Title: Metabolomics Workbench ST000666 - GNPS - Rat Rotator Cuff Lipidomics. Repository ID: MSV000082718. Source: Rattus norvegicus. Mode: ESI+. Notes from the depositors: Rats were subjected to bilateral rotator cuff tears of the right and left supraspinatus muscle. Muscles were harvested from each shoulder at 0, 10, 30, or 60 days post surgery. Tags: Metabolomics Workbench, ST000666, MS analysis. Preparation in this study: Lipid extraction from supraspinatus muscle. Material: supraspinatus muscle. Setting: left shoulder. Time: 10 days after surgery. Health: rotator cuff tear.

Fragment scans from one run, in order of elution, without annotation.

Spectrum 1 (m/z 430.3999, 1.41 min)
strong (>30%): 59.0631 382.3436 430.4013
medium (5-30%): 341.1812 382.2653
weak (<5%): 332.2749 382.1784

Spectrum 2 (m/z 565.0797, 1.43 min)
strong (>30%): 195.0347 371.0535 530.2870 548.3333
medium (5-30%): 184.0721 329.0074 387.2910 389.2696 496.3369 528.3047 531.3794 548.2745 548.4039 565.0836

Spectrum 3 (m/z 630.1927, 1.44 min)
strong (>30%): 590.4228 630.1924
medium (5-30%): 291.2291 371.0512 447.2592 573.4006
weak (<5%): 247.2070 530.2675 548.3288 557.1629 571.1799

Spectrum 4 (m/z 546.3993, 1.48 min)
strong (>30%): 184.0728 529.3719 546.3979
medium (5-30%): 291.2314 352.3205 370.3326 403.2324
weak (<5%): 165.0909 177.1116 247.2054 332.3315 335.2618 335.2930 528.3420

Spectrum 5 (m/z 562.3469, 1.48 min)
strong (>30%): 184.0725 529.3735 546.3575 546.3969 562.3519
medium (5-30%): 291.2331 403.2283 528.3498
weak (<5%): 247.2032 335.2628 370.3314 546.1815

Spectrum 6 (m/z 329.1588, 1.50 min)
strong (>30%): 139.0026 185.0822 187.1088 269.1923
medium (5-30%): 59.0627 157.0126 171.0787 195.0361 199.1134 213.0755 217.0362 226.2548 227.1431 269.2566

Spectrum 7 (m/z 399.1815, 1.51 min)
strong (>30%): 296.2940 338.9670 399.1828
medium (5-30%): 59.0625 195.0365 199.0724 256.9599 274.9743 299.1623 317.1799 345.2690 363.2894 363.3203 393.2160

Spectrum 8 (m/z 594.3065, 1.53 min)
strong (>30%): 485.3454 502.3735 594.3061
medium (5-30%): 291.2299 359.2074 478.2565 502.3006 534.2874
weak (<5%): 162.9467 184.0706 369.2158 399.2496 400.3403 419.1916

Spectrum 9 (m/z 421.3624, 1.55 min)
strong (>30%): 400.3425
medium (5-30%): 271.1531 341.2736 397.2946 403.2794 414.3230 421.3598
weak (<5%): 59.0636 338.9701 404.2611 414.3621

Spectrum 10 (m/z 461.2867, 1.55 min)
strong (>30%): 400.3432 403.2724
medium (5-30%): 59.0632 271.1548 314.0030 338.9657 397.2946 404.2378 404.2585 414.3212 421.2303 421.2843 421.3654 461.2813

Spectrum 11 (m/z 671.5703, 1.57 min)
strong (>30%): 415.2827 498.3445 556.3052
medium (5-30%): 184.0721 497.3411 556.4464 671.5615
weak (<5%): 185.0739 400.3402 403.2677 421.3634 461.2812 556.3984 630.1958

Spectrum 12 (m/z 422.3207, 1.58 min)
strong (>30%): 256.9600 274.9762 317.1779 363.2560 377.2395 377.3026 422.3213
medium (5-30%): 59.0635 151.0918 184.0751 275.9724 293.1711 377.3271 377.3436

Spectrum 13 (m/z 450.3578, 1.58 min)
strong (>30%): 450.3572
medium (5-30%): 144.0987 256.1686 274.9622 274.9776 292.9751 317.0317 319.1891 319.2886 363.2492 377.3176 377.3331 404.2904 422.3217

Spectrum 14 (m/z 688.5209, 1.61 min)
strong (>30%): 496.3402
medium (5-30%): 184.0728 478.3291 554.3923 688.5179
weak (<5%): 313.2753

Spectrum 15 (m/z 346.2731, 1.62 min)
strong (>30%): 346.2694
medium (5-30%): 131.0867 169.0989 189.1635
weak (<5%): 95.0882

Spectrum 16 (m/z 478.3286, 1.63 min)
strong (>30%): 426.3556 444.3686 462.2976 478.3278
medium (5-30%): 308.2932 367.2823 419.2579
weak (<5%): 163.0118 290.2868 426.3213 444.2899

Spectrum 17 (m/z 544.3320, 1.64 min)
strong (>30%): 518.3198 534.2943 544.3358
medium (5-30%): 146.9815 184.0731 339.2933 459.2497 475.2216 478.2639 485.2618 524.3447
weak (<5%): 449.2019 478.3261 534.3589

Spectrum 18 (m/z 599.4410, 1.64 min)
strong (>30%): 534.2950 544.3369 599.4390
medium (5-30%): 104.1070 339.2890 459.2506 475.2210 485.2642 518.3199 524.3398 524.3730
weak (<5%): 146.9802 184.0741 518.3510

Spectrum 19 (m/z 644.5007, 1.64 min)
strong (>30%): 534.2942 544.3401 599.4385 644.4934
medium (5-30%): 459.2479 475.2242 485.2645 518.3229 524.3499 599.2952
weak (<5%): 177.1103 339.2851 534.3619 627.4783

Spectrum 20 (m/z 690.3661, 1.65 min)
strong (>30%): 496.3380
medium (5-30%): 184.0735 478.3309 534.2923 544.3363 599.4382 644.4944 690.3690
weak (<5%): 518.3177 627.4647

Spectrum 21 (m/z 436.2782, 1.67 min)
strong (>30%): 332.1633 376.1919 419.3172 419.3396 436.2765
medium (5-30%): 59.0648 195.0375 239.1450 352.9878 353.1972 359.1302 367.1898 393.0262 419.2513

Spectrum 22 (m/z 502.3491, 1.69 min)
strong (>30%): 443.2739 502.3477
medium (5-30%): 313.2722 339.2892 399.2488 405.3567 422.3855 459.2464
weak (<5%): 161.0175 164.0084 361.2717 436.3586 441.9869 485.3357

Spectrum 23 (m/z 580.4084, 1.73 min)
strong (>30%): 339.2892 522.3538
medium (5-30%): 184.0727 480.3082 580.4074
weak (<5%): 504.3460

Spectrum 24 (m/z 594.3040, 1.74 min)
strong (>30%): 184.0730 522.3553 594.3076
medium (5-30%): 478.2589 534.2869 580.3611 580.4097
weak (<5%): 104.1074 162.9462 419.1877 449.1984 475.2137 504.3427 535.2804

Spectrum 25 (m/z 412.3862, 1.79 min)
strong (>30%): 59.0637 412.3899
medium (5-30%): 217.0182 218.0215
weak (<5%): 269.0047 311.0147

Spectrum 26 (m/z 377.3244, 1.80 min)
strong (>30%): 333.2994 350.3217
medium (5-30%): 151.0957 195.1225 256.9648 274.9706 301.2872 319.2997 336.3252 350.2223 377.3232
weak (<5%): 59.0635 71.0894 333.2370

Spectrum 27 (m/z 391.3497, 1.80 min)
strong (>30%): 59.0637 333.3015 336.3275 377.3216
medium (5-30%): 149.0229 195.0349 195.1247 197.0428 274.9748 292.9890 319.3035 350.2088 350.2219 350.3278

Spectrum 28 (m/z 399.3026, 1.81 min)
strong (>30%): 377.3248 399.3078
medium (5-30%): 195.1220 333.2982 336.3280 394.3485
weak (<5%): 177.1139 269.0037 299.1628 311.0129 319.3025 350.3310 358.1696 391.3120

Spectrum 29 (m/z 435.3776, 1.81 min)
strong (>30%): 377.3264 399.3056 407.3352 424.3560
medium (5-30%): 59.0641 239.1482 301.2667 336.3289 358.1703 394.3514 399.2439 407.2984 424.2697 435.3790

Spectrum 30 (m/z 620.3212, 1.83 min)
strong (>30%): 184.0730 522.3558 538.3495
medium (5-30%): 195.0356 344.1997 504.3468 538.2220 548.3677 620.3257
weak (<5%): 480.3476 538.3115 560.1922 560.2095 560.3004

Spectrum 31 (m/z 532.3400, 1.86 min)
strong (>30%): 532.3365
medium (5-30%): 146.9818 217.0176 327.2889 411.0448 473.2631
weak (<5%): 282.2786 409.2317 411.3700 467.2151 467.2646 467.3113 530.6545 530.7162

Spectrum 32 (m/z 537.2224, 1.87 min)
strong (>30%): 343.1935 477.1828 532.3342 537.2206
medium (5-30%): 327.2880 473.2631 495.1940
weak (<5%): 195.0370 217.0155 232.9807 250.9931 269.0023 411.0471 515.3574

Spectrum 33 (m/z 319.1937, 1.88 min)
strong (>30%): 282.2792 319.1935
medium (5-30%): 252.2692 264.2663 300.2897
weak (<5%): 217.0167

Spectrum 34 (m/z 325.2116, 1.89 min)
strong (>30%): 282.2781 319.1941 325.2113
medium (5-30%): 252.2697
weak (<5%): 239.0947 264.2673 300.2924 319.2862

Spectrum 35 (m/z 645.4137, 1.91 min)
strong (>30%): 184.0732 510.3560
medium (5-30%): 492.3456 645.4176
weak (<5%): 327.2889

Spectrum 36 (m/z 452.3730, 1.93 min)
strong (>30%): 319.1939 337.2054 401.1963
medium (5-30%): 239.1488 337.3227 360.3611 379.2571 401.3402 452.3744
weak (<5%): 320.3041 343.1964 351.2152 392.2884 435.3715

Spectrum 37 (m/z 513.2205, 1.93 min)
strong (>30%): 319.1947 513.2230
medium (5-30%): 232.9820 250.9927 337.2048 401.1971 452.3719
weak (<5%): 184.0733 186.0797 239.1498 269.0025 379.2515 401.3480 495.3586

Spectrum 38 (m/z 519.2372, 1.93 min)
strong (>30%): 513.2224
medium (5-30%): 232.9828 238.9991 250.9928 269.0022 319.1943 325.2107 337.2053 401.1955 452.3763 513.3644
weak (<5%): 217.0177 287.0146 495.3469

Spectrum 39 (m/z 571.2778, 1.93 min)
strong (>30%): 513.2220
medium (5-30%): 195.0359 238.9980 269.0036 287.0122 319.1924 325.2114 337.2060 377.3271 513.3621 519.2361 519.3210 571.2753
weak (<5%): 250.9914

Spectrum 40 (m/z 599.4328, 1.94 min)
strong (>30%): 319.1952 513.2213
medium (5-30%): 269.0060 325.2094 337.2045 377.3202 452.3743 513.3612 519.2354 571.1731 571.2777 599.4329
weak (<5%): 250.9916 379.2484

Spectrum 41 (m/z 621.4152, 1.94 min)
strong (>30%): 319.1946 513.2250 621.4084
medium (5-30%): 184.0722 269.0041 337.2062 427.0129 513.3645 599.4346
weak (<5%): 325.2140 377.3191 445.0260 512.3647 519.2408

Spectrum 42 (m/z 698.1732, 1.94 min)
strong (>30%): 513.2217 621.4131
medium (5-30%): 184.0734 269.0040 319.1935 337.2048 427.0182 445.0203 513.3705 599.4413 603.0261 621.0476 638.1611 656.1627

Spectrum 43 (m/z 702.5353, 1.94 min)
strong (>30%): 513.2254 621.4158 656.1693 702.5363
medium (5-30%): 184.0733 319.1930 337.2042 504.3347 513.3568 521.1390 621.0591 621.3380 698.1801 698.4029

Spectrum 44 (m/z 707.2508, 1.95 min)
strong (>30%): 427.0114 445.0195 513.2210 621.4127 702.5349 707.2479
medium (5-30%): 319.1942 324.9062 656.1620 656.1904 685.5106 698.1799 698.3994 702.4378

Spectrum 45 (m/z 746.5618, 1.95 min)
strong (>30%): 427.0125 445.0233 621.4112 702.5347 707.2533 746.5662
medium (5-30%): 342.9162 513.2228 513.3578 656.1744 698.1786 698.3995 702.4257 707.5003

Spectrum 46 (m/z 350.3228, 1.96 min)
strong (>30%): 151.0959 319.2967 333.3005 336.3242
medium (5-30%): 57.0743 71.0868 89.0614 301.2888
weak (<5%): 85.1016 133.0867 137.0426 147.1174 226.2148 318.3059

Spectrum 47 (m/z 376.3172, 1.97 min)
strong (>30%): 195.0349 336.3264 371.0562 376.3191
medium (5-30%): 301.2850 319.2861 319.3025 329.0076 333.2994 350.3222 371.2785
weak (<5%): 294.9988 310.9998 371.3287

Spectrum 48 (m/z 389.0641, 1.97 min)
strong (>30%): 195.0354
medium (5-30%): 116.9679 371.0532 376.3170 389.0666
weak (<5%): 329.0056 333.2969 336.3300

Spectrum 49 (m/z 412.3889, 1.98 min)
strong (>30%): 59.0636 409.3332 412.3901
medium (5-30%): 177.0893 195.0349 217.0180 283.2620 371.0540 376.3134 391.3232 402.3593 409.2035
weak (<5%): 218.0213 279.1972

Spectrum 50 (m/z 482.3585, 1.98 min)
strong (>30%): 266.2847 438.2971 482.3588
medium (5-30%): 104.1081 284.2964 364.2584 420.2864
weak (<5%): 184.0735 283.1754 409.3359 412.3896

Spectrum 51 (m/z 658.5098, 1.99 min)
strong (>30%): 510.3538
medium (5-30%): 184.0729 492.3520 568.4057 617.1781 646.2759 646.4075 658.5065
weak (<5%): 482.3600 508.7517 534.3367

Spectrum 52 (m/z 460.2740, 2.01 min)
strong (>30%): 335.2949 352.3214
medium (5-30%): 302.3067 317.2820 417.2366 460.2807
weak (<5%): 221.1905 254.2850 265.2133 284.2922 289.2874 299.2712

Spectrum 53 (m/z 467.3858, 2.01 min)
strong (>30%): 335.2948 352.3206 460.2759
medium (5-30%): 59.0632 284.2957 302.3112 317.2849 399.2218 417.2416 460.2026 467.3817
weak (<5%): 265.2217 289.2899 337.2680

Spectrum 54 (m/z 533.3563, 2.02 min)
strong (>30%): 473.2635 474.2672
medium (5-30%): 327.2903
weak (<5%): 104.1082 146.9819 328.2942 492.3429 530.6537

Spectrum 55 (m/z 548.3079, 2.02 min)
strong (>30%): 195.0361 473.2616 532.3361 533.3395 548.3096
medium (5-30%): 184.0737 474.2688 489.2328 546.3507
weak (<5%): 104.1072 328.2889 433.2028 492.2778 530.3584

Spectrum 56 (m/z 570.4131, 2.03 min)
strong (>30%): 512.3588 533.3381 548.3118 548.3676
medium (5-30%): 184.0737 195.0356 376.3177 473.2610 474.2643 489.2327 511.3590 532.3318 546.3473 553.4302

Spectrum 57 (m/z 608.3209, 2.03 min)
strong (>30%): 570.4547 608.3228
medium (5-30%): 492.2750 512.3599 532.3387 533.3386 548.3057 548.3647 553.4330
weak (<5%): 104.1077 376.3223 433.2020 473.2625 489.2338

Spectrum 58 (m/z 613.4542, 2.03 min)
strong (>30%): 608.3217 613.4534
medium (5-30%): 433.1980 463.2135 492.2746 512.3678 533.3412 548.3008 548.3713 570.4535
weak (<5%): 104.1075 489.2238 511.3506 553.4322

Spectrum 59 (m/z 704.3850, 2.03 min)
strong (>30%): 510.3539 608.3198 613.4534
medium (5-30%): 184.0731 492.2750 492.3457 548.3069 570.4594 704.3836
weak (<5%): 463.2124 489.2328 511.3535 512.3608 553.4462

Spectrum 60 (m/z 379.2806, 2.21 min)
strong (>30%): 295.1949 313.2045
medium (5-30%): 149.0224 203.1844 245.2267 263.2349 269.2266 287.2362 297.1976 331.2155 337.2740 338.2315 355.2814 379.2844

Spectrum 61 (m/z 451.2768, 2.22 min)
strong (>30%): 313.2040 314.2074 421.3506 438.3778
medium (5-30%): 59.0635 239.1487 263.2376 295.1949 296.1935 337.2749 355.2816 378.2001 379.2831 438.3108

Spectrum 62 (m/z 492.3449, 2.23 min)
strong (>30%): 464.3119 482.4048 492.3448
medium (5-30%): 195.0400 283.1743 292.3012 310.3114 341.3038 363.1700 446.3090 465.3470 465.3758 475.2942 482.3614

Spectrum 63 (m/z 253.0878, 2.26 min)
strong (>30%): 59.0638 116.9687 195.0361
medium (5-30%): 217.0181 253.0891
weak (<5%): 88.9374 134.9784 152.9890

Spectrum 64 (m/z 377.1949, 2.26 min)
strong (>30%): 295.1949 313.2052
medium (5-30%): 331.2156 336.2209 377.1957
weak (<5%): 256.9646 274.9792 312.2239 355.2489

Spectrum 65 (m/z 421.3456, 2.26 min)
strong (>30%): 295.1950 313.2049
medium (5-30%): 331.2155 336.2209 377.1978 377.2658 377.3059
weak (<5%): 294.2688 327.2260 421.3409

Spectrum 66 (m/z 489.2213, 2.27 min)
strong (>30%): 313.2064 377.2679 489.2216
medium (5-30%): 148.8893 232.9825 250.9942 269.0024 295.1942 331.2161 333.2496 336.2213 377.1926 377.3116 421.3943

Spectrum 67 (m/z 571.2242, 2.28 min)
strong (>30%): 184.0732 524.3700
medium (5-30%): 314.9863 506.3619 511.2054
weak (<5%): 571.2287

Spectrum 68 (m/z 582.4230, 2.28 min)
strong (>30%): 511.2046 524.3699
medium (5-30%): 184.0730 314.9870 506.3614 571.2282 582.4258
weak (<5%): 195.0328 332.9978 377.3073 489.2266 513.2777 571.1805 571.3310

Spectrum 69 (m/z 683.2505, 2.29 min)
strong (>30%): 427.0107 445.0207 524.3693 683.2474
medium (5-30%): 184.0736 324.9061 342.9169 511.2035 571.2226
weak (<5%): 146.8723 232.9819 250.9905 360.9319 582.4411

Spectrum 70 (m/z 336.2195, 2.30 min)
strong (>30%): 295.1942 313.2055
medium (5-30%): 331.2141
weak (<5%): 149.0227 234.9935 295.0315 301.2875

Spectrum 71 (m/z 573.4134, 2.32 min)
strong (>30%): 487.2788 546.3521
medium (5-30%): 195.0361 428.3741 573.4140
weak (<5%): 313.2066 341.3087 369.2924 377.1963 453.1876 471.1974

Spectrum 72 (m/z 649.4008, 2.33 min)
strong (>30%): 487.2776 546.3520 649.4043
medium (5-30%): 195.0354 341.3148 377.1978 428.3719 453.1844 471.1982 573.4231 589.2308
weak (<5%): 429.0563 573.3661 616.1816

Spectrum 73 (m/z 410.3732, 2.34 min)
strong (>30%): 59.0630 410.3734
medium (5-30%): 149.0225
weak (<5%): 393.2280

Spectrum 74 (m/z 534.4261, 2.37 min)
strong (>30%): 445.0227 452.3105 487.2784 534.4249
medium (5-30%): 59.0632 269.0035 342.9185 360.9278 410.3731 427.0120 434.3001 435.3430 487.0292 487.3632

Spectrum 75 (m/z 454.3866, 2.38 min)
strong (>30%): 454.3859
medium (5-30%): 59.0621 85.0269 149.0236 395.3134
weak (<5%): 60.0827

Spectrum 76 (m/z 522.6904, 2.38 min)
strong (>30%): 454.3911
medium (5-30%): 149.0202 184.0729 454.3205
weak (<5%): 454.3536 504.3462

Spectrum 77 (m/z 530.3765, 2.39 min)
strong (>30%): 526.3787
medium (5-30%): 184.0735 185.0772 508.3690 530.3817
weak (<5%): 186.0765 471.3078

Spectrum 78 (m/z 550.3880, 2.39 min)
strong (>30%): 526.3751
medium (5-30%): 184.0721 471.3036 508.3731 530.3788 550.3865
weak (<5%): 185.0758 341.3015 347.3102 427.2870 508.3555 526.4404 530.2301

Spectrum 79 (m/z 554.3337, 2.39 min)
strong (>30%): 526.3782
medium (5-30%): 184.0716 471.3127 508.3653 530.3758 550.3900
weak (<5%): 186.0789 281.0541 371.0982 427.2765 496.3351 550.3623 550.4137

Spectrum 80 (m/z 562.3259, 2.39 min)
strong (>30%): 526.3752 562.3231
medium (5-30%): 471.3015 503.2541 506.2879 508.3666 530.3843 550.3911
weak (<5%): 104.1062 184.0750 371.1004 447.2111 496.3483 554.4402

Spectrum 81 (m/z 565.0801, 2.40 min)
strong (>30%): 371.0540 526.3773 562.3263
medium (5-30%): 195.0352 329.0065 503.2543 506.2889 508.3645 530.3821 550.3869 565.0850
weak (<5%): 355.0645 471.3131 530.3453

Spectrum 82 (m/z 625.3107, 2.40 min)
strong (>30%): 195.0339 371.0536 526.3715 562.3250 625.3140
medium (5-30%): 268.9483 310.9954 329.0059 503.2530 506.2994 530.3807 550.3796 565.0789 565.3348

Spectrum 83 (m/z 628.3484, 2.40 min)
strong (>30%): 371.0537 526.3759 562.3298 625.3163 625.4531 628.3514
medium (5-30%): 104.1072 195.0340 487.2797 503.2513 506.2887 530.3779 546.3522 611.4675

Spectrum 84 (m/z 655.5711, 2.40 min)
strong (>30%): 628.4922
medium (5-30%): 371.0535 487.2796 526.3688 546.3539 562.3284 611.4716 625.3138 625.4592 628.3506 655.5726
weak (<5%): 503.2508 530.3727 579.5082

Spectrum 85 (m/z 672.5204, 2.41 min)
strong (>30%): 628.4965 672.5269
medium (5-30%): 371.0530 459.2813 526.3816 546.3561 562.3303 579.5005 611.4700 614.1821 625.3091 628.3369 655.5038 655.5793

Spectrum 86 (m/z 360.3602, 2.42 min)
strong (>30%): 321.2113 339.2198 360.3629
medium (5-30%): 91.0545 163.0741 268.2993
weak (<5%): 58.0679 214.9617 281.2517 321.3303 353.2342 357.2358

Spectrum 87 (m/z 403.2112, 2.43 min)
strong (>30%): 321.2096 339.2209 360.3617
medium (5-30%): 268.2989 362.2332 403.2107
weak (<5%): 320.2064

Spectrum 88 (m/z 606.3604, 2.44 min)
strong (>30%): 524.3704
medium (5-30%): 184.0729 506.3585 582.4232
weak (<5%): 606.3634

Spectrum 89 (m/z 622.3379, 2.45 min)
strong (>30%): 524.3713 622.3380
medium (5-30%): 184.0733 506.2926 562.3201 606.3647
weak (<5%): 104.1073 447.2201 477.2273 503.2442 506.3593 582.4191 604.0342 606.4158

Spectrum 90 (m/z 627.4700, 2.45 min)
strong (>30%): 622.3383 627.4682
medium (5-30%): 104.1076 184.0738 477.2356 506.2923 524.3677 562.3179 622.4056
weak (<5%): 447.2164 506.3603 582.4157 606.3988 622.0533

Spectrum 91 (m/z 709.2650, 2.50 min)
strong (>30%): 427.0103 445.0207 616.1747 709.2646
medium (5-30%): 342.9190 557.1645 676.4542
weak (<5%): 250.9933 269.0045 324.9068 360.9279 515.2413 618.1799 676.3542
